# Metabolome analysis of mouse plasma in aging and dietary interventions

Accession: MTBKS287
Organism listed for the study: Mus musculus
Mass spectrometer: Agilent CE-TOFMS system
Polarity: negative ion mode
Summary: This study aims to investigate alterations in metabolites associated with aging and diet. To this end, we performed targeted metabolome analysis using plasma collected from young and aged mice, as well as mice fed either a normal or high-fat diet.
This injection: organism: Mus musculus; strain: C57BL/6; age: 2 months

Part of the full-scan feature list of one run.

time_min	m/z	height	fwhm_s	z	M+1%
6.93	60.774	3.1e3	9	-	-
6.94	60.150	7.0e3	11	-	-
6.94	61.397	1.9e3	6	-	-
6.95	60.090	1.0e4	9	-	-
6.95	92.271	3.3e3	6	-	-
6.95	60.747	3.0e3	5	-	-
6.97	92.215	4.2e3	9	-	-
6.98	59.984	1.5e4	14	-	-
6.98	61.287	2.1e3	3	-	-
6.98	92.550	1.7e3	7	-	-
7.00	120.411	4.4e3	7	-	-
7.00	60.515	4.0e3	5	-	-
7.00	118.929	1.7e3	13	-	-
7.01	60.294	5.7e3	5	-	-
7.02	59.677	1.3e4	7	-	-
7.02	58.939	4.6e3	10	-	-
7.02	60.874	2.6e3	5	-	-
7.02	61.192	2.4e3	3	-	-
7.02	121.177	2.4e3	5	-	-
7.04	61.118	2.7e3	5	-	-
7.04	118.301	1.9e3	4	-	-
7.04	61.492	1.7e3	7	-	-
7.05	96.975	1.6e3	11	-	-
7.07	59.915	7.6e3	3	-	-
7.07	60.258	5.7e3	7	-	-
7.07	60.511	3.9e3	5	-	-
7.08	92.438	2.2e3	4	-	-
7.10	119.658	1.2e4	5	-	-
7.10	118.390	1.9e3	7	-	-
7.10	150.045	1.6e3	15	-	-
7.10	394.979	1.5e3	12	-	-
7.11	60.533	3.8e3	4	-	-
7.11	103.006	2.4e3	146	-	-
7.12	119.531	1.6e4	9	-	-
7.12	59.654	1.4e4	7	-	-
7.12	60.090	1.0e4	5	-	-
7.13	60.168	6.6e3	12	-	-
7.13	60.466	4.1e3	7	-	-
7.16	118.935	1.7e3	4	-	-
7.16	155.001	1.7e3	13	-	-
7.17	120.321	5.0e3	8	-	-
7.17	61.137	2.5e3	7	-	-
7.17	294.983	2.3e3	49	-	-
7.18	61.114	2.8e3	11	-	-
7.18	150.050	1.7e3	10	-	-
7.20	59.609	1.6e4	6	-	-
7.20	124.037	2.4e3	29	-	-
7.21	92.215	4.4e3	14	-	-
7.21	61.324	2.1e3	5	-	-
7.22	58.809	4.2e3	4	-	-
7.22	60.796	2.8e3	4	-	-
7.22	77.023	1.8e3	10	-	-
7.22	61.807	1.5e3	5	-	-
7.23	121.351	2.1e3	7	-	-
7.23	118.390	2.0e3	4	-	-
7.24	60.344	5.1e3	9	-	-
7.27	92.243	3.7e3	9	-	-
7.28	92.134	1.1e4	9	-	-
7.28	92.164	5.6e3	9	-	-
7.28	682.024	1.6e3	23	-	-
7.29	119.531	1.6e4	7	-	-
7.30	89.998	5.2e3	69	-	-
7.31	59.592	1.6e4	9	-	-
7.31	120.455	4.1e3	7	-	-
7.31	92.276	3.8e3	6	-	-
7.31	120.532	3.6e3	5	-	-
7.31	120.602	3.5e3	5	-	-
7.31	150.050	1.5e3	4	-	-
7.32	120.423	4.2e3	6	-	-
7.32	123.991	1.6e3	5	-	-
7.32	118.732	1.6e3	7	-	-
7.33	60.114	8.4e3	7	-	-
7.33	60.778	2.9e3	7	-	-
7.36	119.977	6.2e3	6	-	-
7.36	106.019	1.9e3	11	-	-
7.37	61.501	1.6e3	4	-	-
7.37	150.045	1.5e3	5	-	-
7.38	59.984	1.6e4	17	-	-
7.38	61.292	2.1e3	13	-	-
7.38	121.524	1.7e3	7	-	-
7.38	61.611	1.6e3	5	-	-
7.39	60.131	8.3e3	8	-	-
7.39	119.932	7.0e3	5	-	-
7.39	118.263	2.0e3	10	-	-
7.40	59.981	1.6e4	13	-	-
7.40	120.206	7.1e3	7	-	-
7.40	92.192	4.9e3	734	-	-
7.40	61.201	2.2e3	11	-	-
7.40	137.049	2.0e3	4	-	-
7.40	61.319	1.9e3	6	-	-
7.40	118.744	1.7e3	7	-	-
7.41	120.602	3.4e3	4	-	-
7.41	121.171	2.4e3	6	-	-
7.41	120.980	2.2e3	5	-	-
7.41	61.465	1.7e3	7	-	-
7.41	155.001	1.5e3	31	-	-
7.41	117.949	1.5e3	5	-	-
7.42	91.005	4.0e3	20	-	-
7.42	92.539	1.7e3	6	-	-
7.42	121.434	1.7e3	6	-	-
